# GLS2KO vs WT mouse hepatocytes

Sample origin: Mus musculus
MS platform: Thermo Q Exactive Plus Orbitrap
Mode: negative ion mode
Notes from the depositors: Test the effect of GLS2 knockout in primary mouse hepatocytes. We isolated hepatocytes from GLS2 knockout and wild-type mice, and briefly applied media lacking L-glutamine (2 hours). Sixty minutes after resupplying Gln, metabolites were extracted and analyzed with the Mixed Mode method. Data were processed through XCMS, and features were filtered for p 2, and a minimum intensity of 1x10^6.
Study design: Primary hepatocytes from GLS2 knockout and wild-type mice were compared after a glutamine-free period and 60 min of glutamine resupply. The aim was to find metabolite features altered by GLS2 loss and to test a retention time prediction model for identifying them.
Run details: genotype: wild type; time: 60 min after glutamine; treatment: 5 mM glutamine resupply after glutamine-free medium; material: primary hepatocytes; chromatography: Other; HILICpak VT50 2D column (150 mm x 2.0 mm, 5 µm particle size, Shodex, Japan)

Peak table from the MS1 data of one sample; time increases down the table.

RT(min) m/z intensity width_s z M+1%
0.74 127.0517 1.2e5 4 - -
0.74 318.7385 5.9e4 83 - -
0.74 143.0830 3.6e4 94 - -
0.76 126.8850 5.6e4 11 - -
0.79 126.9261 4.2e4 7 - -
0.84 341.9235 1.1e5 82 1 6
0.84 126.8588 6.6e4 11 - -
0.84 69.0096 5.4e4 9 - -
0.84 126.5567 4.4e4 9 - -
0.84 127.6018 4.3e4 5 - -
0.84 126.2144 3.7e4 9 - -
0.86 127.6025 4.9e4 8 - -
0.86 126.2137 4.8e4 5 - -
0.90 126.8861 6.3e4 4 - -
0.92 116.9349 7.9e4 7 - -
0.92 126.9521 4.9e4 5 - -
0.93 126.8853 8.9e4 9 - -
0.95 126.9246 8.1e4 3 - -
0.97 126.9252 9.2e4 4 - -
0.99 126.8845 5.4e4 5 - -
1.06 316.7403 1.3e5 82 - -
1.06 250.8410 8.9e4 82 - -
1.06 126.9511 3.9e4 3 - -
1.10 127.0523 1.2e5 3 - -
1.10 126.8855 7.1e4 8 - -
1.12 126.9257 5.8e4 7 - -
1.13 98.8487 4.6e4 6 - -
1.13 75.0752 4.3e4 6 - -
1.14 126.7603 1.7e5 7 - -
1.14 99.0498 5.8e4 5 - -
1.28 126.2140 5.1e4 4 - -
1.28 75.0753 3.8e4 4 - -
1.29 127.0523 1.1e5 12 - -
1.29 127.6027 5.1e4 5 - -
1.35 127.6015 4.7e4 8 - -
1.37 142.9965 9.2e4 91 - -
1.37 69.0096 8.6e4 28 - -
1.37 211.8833 5.2e4 84 - -
1.37 126.2143 4.9e4 6 - -
1.38 126.9519 1.2e5 10 - -
1.39 126.8584 1.2e5 6 - -
1.39 126.9516 1.1e5 5 - -
1.39 372.9323 5.6e4 3 - -
1.39 127.2544 5.5e4 8 - -
1.41 360.7163 8.6e4 24 - -
1.41 217.8365 5.8e4 93 - -
1.41 850.5717 4.0e4 5 1 62
1.42 126.8863 1.5e5 4 - -
1.42 802.5671 1.5e5 6 1 40
1.42 239.0603 4.1e4 10 - -
1.42 826.5695 4.0e4 5 1 61
1.44 126.9255 2.1e5 9 - -
1.44 127.2552 4.0e4 7 - -
1.47 190.8854 8.3e4 11 - -
1.47 316.7410 6.8e4 9 - -
1.47 99.0505 4.0e4 9 - -
1.48 270.8135 1.9e5 8 - -
1.49 126.5570 7.4e4 4 3 40
1.49 327.9086 6.9e4 9 - -
1.51 126.9522 1.4e5 7 - -
1.51 98.8488 1.0e5 6 - -
1.51 99.0498 7.9e4 4 - -
1.51 127.2546 5.7e4 7 - -
1.51 340.2512 4.1e4 5 - -
1.52 568.3653 1.6e5 3 1 26
1.52 564.3342 1.5e5 3 - -
1.52 165.0198 1.4e5 10 - -
1.52 119.0354 1.3e5 10 - -
1.52 215.8385 1.3e5 9 - -
1.52 452.2800 1.3e5 3 - -
1.52 72.9933 1.1e5 16 - -
1.52 116.9349 1.1e5 11 - -
1.52 480.3111 1.1e5 3 - -
1.52 362.7158 6.9e4 94 - -
1.52 524.2803 6.8e4 3 - -
1.52 612.3354 6.0e4 3 - -
1.52 242.9903 5.8e4 3 - -
1.52 131.0353 5.7e4 5 - -
1.52 566.3503 5.5e4 3 - -
1.52 100.9612 5.3e4 5 - -
1.52 121.0299 4.7e4 4 - -
1.52 161.0460 3.9e4 9 - -
1.54 144.0670 1.7e5 94 - -
1.54 83.0254 1.5e5 10 - -
1.54 229.1200 7.5e4 4 1 13
1.54 96.9604 7.0e4 4 - -
1.54 158.0827 6.8e4 5 - -
1.54 188.0935 4.9e4 4 - -
1.54 145.0510 4.2e4 28 - -
1.55 210.8670 1.4e5 4 - -
1.55 187.1094 1.1e5 4 - -
1.55 228.9948 4.8e4 4 - -
1.55 74.0250 3.9e4 5 - -
1.58 212.9216 2.2e5 4 - -
1.58 448.8327 2.1e5 4 - -
1.58 584.8085 1.7e5 4 - -
1.58 380.8452 1.4e5 4 - -
1.58 652.7973 1.3e5 4 - -
1.58 600.7824 1.2e5 4 - -
1.58 532.7935 9.8e4 4 - -
1.58 668.7712 9.6e4 4 - -
1.58 736.7604 7.6e4 3 - -
1.58 298.8815 7.6e4 4 - -
1.58 434.8567 7.5e4 4 - -
1.58 518.8176 6.7e4 4 - -
1.58 450.8305 5.6e4 4 - -
1.58 602.7805 3.9e4 4 - -
1.60 720.7862 8.1e4 4 - -
1.60 788.7751 6.6e4 4 - -
1.61 636.8237 1.5e5 4 1 10
1.61 113.1094 1.5e5 4 - -
1.61 704.8123 1.4e5 4 1 10
1.61 772.8019 1.1e5 4 1 18
1.61 112.9691 9.4e4 4 - -
1.61 840.7904 7.8e4 4 - -
1.61 113.0022 6.7e4 6 - -
1.61 112.9465 6.5e4 9 - -
1.61 856.7630 4.9e4 4 - -
1.61 112.6931 4.6e4 5 - -
1.63 688.8387 2.2e5 9 1 13
1.63 756.8277 1.7e5 10 1 18
1.63 824.8137 1.2e5 10 1 28
1.63 892.8025 6.6e4 10 1 22
1.63 748.8414 5.3e4 9 - -
1.63 908.7767 4.2e4 4 - -
1.63 722.8322 4.1e4 4 - -
1.64 112.8641 1.4e5 7 - -
1.64 113.0248 7.9e4 9 - -
1.64 182.9778 7.4e4 16 - -
1.64 249.3622 7.1e4 4 - -
1.64 816.8276 5.2e4 9 1 31
1.64 181.2221 4.7e4 3 - -
1.66 782.8339 4.7e4 9 - -
1.67 113.0029 7.7e4 6 - -
1.67 112.9693 4.8e4 5 - -
1.68 706.8586 6.2e4 10 - -
1.73 732.8650 1.4e5 13 1 18
1.73 766.8606 1.4e5 14 - -
1.73 876.8293 1.3e5 15 1 20
1.73 800.8539 1.1e5 14 1 18
1.73 834.8467 9.9e4 13 1 20
1.73 698.8716 9.0e4 9 1 18
1.73 690.8849 8.9e4 12 1 18
1.73 928.8415 8.6e4 12 - -
1.73 774.8476 8.6e4 12 1 20
1.73 826.8599 8.2e4 10 1 10
1.73 944.8180 8.0e4 8 - -
1.73 84.9910 7.5e4 15 - -
1.73 842.8366 6.3e4 10 1 29
1.73 112.0520 6.0e4 13 - -
1.73 868.8429 5.9e4 15 1 18
1.73 910.8225 5.6e4 8 - -
1.73 850.8232 5.2e4 9 - -
1.73 664.8762 4.9e4 10 2 45
1.73 801.3553 3.8e4 11 2 52
1.73 894.8486 3.7e4 6 - -
1.73 835.3486 3.6e4 5 2 55
1.75 860.8556 1.6e5 14 1 19
1.75 758.8738 8.5e4 14 1 20
1.75 767.3621 3.8e4 11 - -
1.76 113.5714 5.1e4 6 - -
1.76 112.4050 4.9e4 6 - -
1.81 113.0254 7.9e4 5 - -
1.81 112.6931 5.5e4 5 - -
1.82 69.0096 5.6e4 16 - -
1.82 248.5593 5.2e4 16 - -
1.85 112.9468 5.0e4 11 - -
1.93 113.1092 1.7e5 4 - -
1.93 112.8638 1.3e5 3 - -
1.93 113.0025 8.1e4 3 - -
1.93 910.8222 4.6e4 4 - -
1.93 902.8356 3.9e4 21 1 30
1.94 112.9693 6.1e4 6 - -
1.94 112.0520 5.6e4 6 - -
1.96 112.8630 1.8e5 6 - -
1.96 69.0096 7.4e4 6 - -
1.96 112.9686 6.2e4 7 - -
2.00 113.0024 7.3e4 6 - -
2.00 112.9692 5.4e4 13 - -
2.02 538.8825 3.8e4 20 - -
2.05 113.0031 4.1e4 7 - -
2.08 484.8721 1.7e5 17 - -
2.08 552.8590 1.5e5 17 1 9
2.08 416.8849 1.2e5 16 1 10
2.08 620.8498 1.2e5 18 - -
2.08 280.9091 5.0e4 15 - -
2.09 112.8630 1.6e5 6 - -
2.09 127.0513 1.1e5 5 - -
2.14 262.8805 1.8e5 12 - -
2.14 398.8564 1.1e5 14 - -
2.14 348.8971 1.1e5 15 - -
2.14 534.8307 6.0e4 10 - -
2.14 327.9076 5.1e4 8 - -
2.14 102.9572 4.9e4 16 - -
2.14 292.7740 4.6e4 7 - -
2.14 210.8670 4.6e4 13 - -
2.14 414.8303 4.3e4 12 - -
2.14 550.8042 4.0e4 12 - -
2.14 482.8174 3.7e4 8 - -
2.16 142.9965 1.9e5 13 - -
2.16 355.9391 1.1e5 4 - -
2.16 330.8685 1.0e5 14 - -
2.16 69.0096 7.5e4 13 - -
2.16 388.1570 7.0e4 3 - -
2.16 466.8437 7.0e4 14 - -
2.16 112.0520 6.5e4 46 - -
2.16 278.9718 5.6e4 15 - -
2.16 113.0027 3.7e4 4 - -
2.16 126.8847 3.7e4 5 - -
2.17 485.2840 1.6e5 4 - -
2.17 187.1094 6.1e4 4 - -
2.19 228.9947 7.9e4 4 - -
2.19 135.0455 4.4e4 4 - -
2.19 113.0251 3.7e4 7 - -
2.20 250.1455 7.6e4 5 - -
2.20 800.8536 5.0e4 13 1 29
2.20 698.8714 4.8e4 6 1 29
2.22 112.8630 1.6e5 4 - -
2.25 114.9365 1.2e5 45 - -
2.28 113.1093 5.7e4 5 - -
2.31 327.2341 1.5e5 9 1 21
2.32 112.8641 5.8e4 3 - -
2.38 121.0298 7.8e4 8 1 14
2.38 101.0247 6.7e4 58 - -
2.38 303.2339 5.9e4 8 1 21
2.40 301.2182 3.6e4 8 1 26
2.44 112.9691 5.8e4 6 - -
2.46 113.0027 6.3e4 4 - -
2.46 126.9248 3.8e4 4 - -
2.47 279.2337 4.7e4 10 1 22
2.49 127.0512 2.0e5 5 - -
2.49 341.9234 1.1e5 24 - -
2.49 112.9697 4.8e4 4 - -
2.49 126.7603 4.4e4 5 - -
2.50 113.1094 8.9e4 8 - -
2.50 112.9686 4.1e4 4 - -
2.58 127.0512 1.6e5 5 - -
2.58 126.7592 1.6e5 5 - -
2.58 113.0033 4.1e4 3 - -
2.61 127.0523 5.9e4 4 - -
2.61 69.0096 5.4e4 19 - -
2.62 112.8630 2.6e5 4 - -
2.62 113.0027 3.8e4 6 - -
2.65 85.0046 4.2e4 59 - -
2.69 360.7159 1.4e5 61 - -
2.69 249.3628 3.7e4 4 - -
2.72 362.7156 1.3e5 72 - -
2.72 113.1091 5.5e4 16 - -
2.74 112.8631 2.3e5 14 - -
2.77 112.8636 2.2e5 4 - -
2.77 126.7591 9.6e4 8 - -
2.77 127.0522 6.6e4 7 - -
2.77 102.0564 6.4e4 99 - -
2.83 112.9467 3.9e4 25 - -
2.89 69.0097 5.9e4 20 - -
2.89 112.0520 4.1e4 20 - -
2.90 101.0247 6.1e4 8 - -
2.90 112.9703 4.5e4 4 - -
2.92 112.9687 4.4e4 5 - -
2.94 112.8632 2.3e5 3 - -
2.94 113.0026 6.0e4 8 - -
2.98 112.9467 3.7e4 3 - -
3.00 112.9693 5.9e4 14 - -
3.01 127.0513 1.2e5 9 - -
3.01 126.7591 1.0e5 10 - -
3.01 113.0032 5.6e4 4 - -
3.05 113.0025 5.9e4 10 - -
3.06 112.8632 2.3e5 10 - -
3.09 127.0520 5.8e4 5 - -
3.09 113.0034 5.4e4 5 - -
3.10 112.8638 1.3e5 5 - -
3.10 113.0252 5.2e4 23 - -
3.13 113.1088 2.4e5 6 - -
3.20 112.4049 3.9e4 16 - -
3.21 138.0200 6.7e4 8 - -
3.22 894.8489 7.0e4 35 - -
3.22 793.8699 6.2e4 39 - -
3.27 113.1086 2.2e5 9 - -
3.27 112.8630 1.9e5 5 - -
3.27 112.8639 9.6e4 7 - -
3.27 112.0520 3.9e4 13 - -
3.34 928.8413 1.4e5 57 - -
3.34 690.8850 1.4e5 52 - -
3.34 126.7591 1.2e5 5 - -
3.34 248.5596 3.8e4 5 - -
3.36 860.8556 2.5e5 61 1 17
3.36 758.8738 1.7e5 54 1 15
3.36 826.8599 1.3e5 55 1 17
3.36 113.1096 7.6e4 6 - -
3.36 101.0247 6.3e4 24 - -
3.36 69.0096 5.6e4 22 - -
3.36 759.3756 4.9e4 51 2 50
3.36 725.3796 4.0e4 32 - -
3.37 113.5711 4.0e4 18 - -
3.39 827.3618 4.0e4 54 2 55
3.39 590.9047 3.9e4 38 - -
3.40 100.9464 9.4e4 23 - -
3.40 113.0030 5.2e4 4 - -
3.40 83.0253 5.1e4 121 - -
3.42 113.0025 6.9e4 4 - -
3.45 112.9689 8.3e4 5 - -
3.47 113.0028 5.6e4 8 - -
3.50 113.0022 4.9e4 3 - -
3.50 112.0520 4.1e4 13 - -
3.51 112.9690 7.0e4 15 - -
3.51 112.9465 4.3e4 13 - -
3.54 112.9696 5.0e4 5 - -
3.55 113.1087 2.2e5 7 - -
3.55 127.0514 8.4e4 6 - -
3.58 793.3688 4.3e4 36 1 22
3.60 113.1093 1.0e5 11 - -
3.62 69.0096 5.3e4 13 - -
3.62 112.9466 4.3e4 5 - -
3.65 217.8365 7.5e4 69 - -
3.65 127.0521 5.3e4 13 - -
3.65 113.0251 3.7e4 9 - -
3.66 113.1084 2.2e5 4 - -
3.66 215.8383 1.7e5 67 - -
3.67 112.8632 2.3e5 16 - -
3.74 112.8641 5.5e4 10 - -
3.76 113.1085 2.3e5 6 - -
3.76 114.9365 1.6e5 19 - -
3.85 113.0254 3.9e4 13 - -
3.92 102.0563 6.4e4 5 1 3
3.92 112.9692 5.5e4 4 - -
3.95 113.0026 5.2e4 7 - -
3.96 114.9365 1.7e5 12 - -
3.96 113.1089 9.2e4 5 - -
3.96 126.7599 7.6e4 5 - -
3.96 127.0521 6.8e4 5 - -
4.01 112.8631 2.0e5 9 - -
4.01 112.9691 3.9e4 9 - -
4.02 102.0563 6.3e4 5 - -
4.02 69.0096 6.2e4 18 - -
4.02 83.0253 4.7e4 9 - -
4.08 102.0563 6.7e4 8 - -
4.09 113.1086 2.3e5 5 - -
4.09 127.0514 2.0e5 5 - -
4.09 126.7590 1.8e5 12 - -
4.09 112.8629 1.4e5 5 - -
4.09 112.8640 7.1e4 5 - -
4.09 126.7602 6.5e4 5 - -
4.19 113.1094 4.3e4 6 - -
4.21 102.0563 7.3e4 5 - -
4.21 126.7601 6.7e4 5 - -
4.21 112.8640 5.4e4 5 - -
4.22 127.0513 1.7e5 4 - -
4.29 101.0247 6.2e4 54 - -
4.35 182.9891 2.1e5 33 1 3
4.35 83.0253 6.3e4 20 - -
4.38 69.0096 5.4e4 16 - -
4.40 127.0520 1.3e5 4 - -
4.40 113.1092 6.9e4 7 - -
4.44 83.0253 6.8e4 6 - -
4.44 126.8846 6.6e4 4 - -
4.44 112.8634 6.5e4 9 - -
4.44 69.0096 5.4e4 8 - -
4.46 174.0776 2.3e5 36 - -
4.46 126.7594 1.3e5 4 - -
4.46 265.9515 1.1e5 10 1 3
4.46 242.0653 8.4e4 55 - -
4.46 126.9251 6.5e4 4 - -
4.47 333.9396 1.7e5 12 - -
4.47 341.9236 1.4e5 28 1 7
4.47 401.9275 1.1e5 10 1 5
4.47 197.9639 8.9e4 11 - -
4.47 469.9146 8.5e4 8 - -
4.47 537.9021 6.2e4 9 1 10
4.47 605.8907 4.1e4 9 1 9
4.49 126.8859 5.5e4 4 - -
4.52 102.0563 1.1e5 17 - -
4.55 127.0516 2.5e5 4 - -
4.55 126.7590 2.1e5 10 - -
4.55 113.1085 7.9e4 7 - -
4.56 126.7593 2.3e5 7 - -
4.56 127.0511 2.3e5 5 - -
4.56 112.8632 8.7e4 11 - -
4.56 126.9252 6.2e4 11 - -
4.58 126.8855 4.1e4 5 - -
4.59 270.8130 6.1e4 20 - -
4.59 112.8638 4.6e4 7 - -
4.59 126.9518 4.5e4 14 - -
4.59 113.1093 3.8e4 4 - -
4.61 217.8366 7.8e4 18 - -
4.61 300.9226 4.3e4 20 - -
4.62 182.9891 2.5e5 6 - -
4.62 215.8381 1.9e5 9 - -
4.62 316.7403 1.5e5 30 - -
4.62 242.0654 1.0e5 11 - -
4.62 113.1084 7.1e4 5 - -
4.62 372.9378 6.6e4 33 - -
4.64 102.0563 1.4e5 9 - -
4.64 101.0247 1.0e5 21 - -
4.68 182.9890 2.0e5 6 - -
4.68 157.0371 1.0e5 13 - -
4.68 520.9057 7.6e4 6 - -
4.68 261.9599 5.7e4 9 1 9
4.68 588.8926 3.8e4 6 - -
4.73 102.0564 1.2e5 4 - -
4.74 116.9348 8.3e4 84 - -
